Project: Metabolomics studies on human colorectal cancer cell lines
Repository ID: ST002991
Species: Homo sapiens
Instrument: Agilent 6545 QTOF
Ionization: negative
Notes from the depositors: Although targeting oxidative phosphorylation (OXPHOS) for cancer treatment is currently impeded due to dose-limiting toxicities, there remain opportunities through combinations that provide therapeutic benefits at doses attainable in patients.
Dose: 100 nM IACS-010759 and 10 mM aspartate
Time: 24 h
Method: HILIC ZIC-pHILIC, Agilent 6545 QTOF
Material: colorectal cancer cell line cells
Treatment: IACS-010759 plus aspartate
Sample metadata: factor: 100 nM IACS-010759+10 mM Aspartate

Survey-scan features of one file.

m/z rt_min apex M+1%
189.032 8.20 2.3e3 -
162.023 8.21 2.3e3 -
163.988 8.21 2.0e3 -
560.899 8.22 8.1e3 -
281.003 8.22 3.6e3 -
331.001 8.22 2.3e3 -
136.991 8.22 2.2e3 -
344.041 8.23 3.0e3 -
258.940 8.24 2.8e3 -
353.100 8.24 2.1e3 -
339.220 8.25 2.6e3 -
250.977 8.26 2.6e3 -
169.098 8.26 2.1e3 -
298.913 8.28 2.2e3 -
192.034 8.29 6.5e3 -
357.932 8.29 2.1e3 -
192.050 8.30 3.2e3 -
436.110 8.31 3.4e3 -
195.005 8.31 2.4e3 -
293.196 8.32 2.6e3 -
172.974 8.32 2.4e3 -
252.087 8.33 6.4e3 -
252.106 8.33 3.5e3 -
471.966 8.33 3.1e3 -
189.033 8.33 2.6e3 -
498.952 8.37 4.2e3 -
295.002 8.37 2.0e3 -
444.997 8.41 3.2e3 -
267.160 8.42 2.1e3 -
326.187 8.47 2.6e3 -
253.017 8.48 2.3e3 -
434.124 8.48 2.2e3 -
352.097 8.50 8.4e3 -
471.966 8.50 2.7e3 -
373.088 8.51 2.2e3 -
297.173 8.51 2.1e3 -
220.937 8.51 2.0e3 -
120.053 8.52 5.4e3 -
79.958 8.52 2.1e3 -
418.100 8.56 4.2e3 -
293.197 8.56 2.2e3 -
394.998 8.58 3.9e3 -
322.098 8.59 8.6e3 -
81.046 8.59 2.2e3 -
217.119 8.60 2.4e3 -
391.093 8.62 2.4e3 -
498.978 8.64 2.2e3 -
392.089 8.65 2.9e3 -
436.110 8.66 3.2e3 -
494.992 8.68 3.0e3 -
339.221 8.68 3.0e3 -
265.148 8.68 2.4e3 -
325.205 8.70 5.4e3 -
323.101 8.70 2.1e3 -
437.237 8.71 8.7e3 24
416.111 8.71 3.8e3 -
353.101 8.73 2.3e3 -
87.009 8.74 2.2e3 -
344.060 8.74 2.1e3 -
599.155 8.75 2.5e3 -
172.973 8.76 2.4e3 -
297.173 8.76 2.4e3 -
312.171 8.79 2.5e3 -
444.996 8.81 3.6e3 -
372.098 8.81 2.1e3 -
436.087 8.82 6.2e3 -
297.152 8.83 4.6e3 -
253.018 8.83 2.4e3 -
138.019 8.83 2.2e3 -
400.077 8.84 2.6e3 -
434.122 8.84 2.4e3 -
471.966 8.85 3.3e3 -
138.001 8.85 2.1e3 -
394.998 8.86 3.7e3 -
220.936 8.88 2.3e3 -
352.098 8.90 9.2e3 -
560.900 8.91 8.0e3 -
96.978 8.91 2.5e3 -
245.918 8.93 2.5e3 -
172.974 8.95 2.8e3 -
594.988 8.96 2.1e3 -
132.013 9.01 2.5e3 -
189.034 9.01 2.4e3 -
160.061 9.02 3.1e3 -
471.966 9.03 2.8e3 -
560.900 9.04 8.1e3 -
60.994 9.04 2.0e3 -
134.062 9.06 2.4e3 -
562.900 9.08 4.1e3 -
255.252 9.08 2.4e3 -
400.077 9.09 3.1e3 -
134.047 9.10 4.5e3 -
242.961 9.10 2.1e3 -
247.456 9.11 3.5e3 -
87.008 9.11 2.5e3 -
709.316 9.12 2.6e3 -
295.002 9.12 2.4e3 -
373.088 9.13 2.3e3 -
252.034 9.14 6.2e3 -
110.976 9.14 4.5e3 -
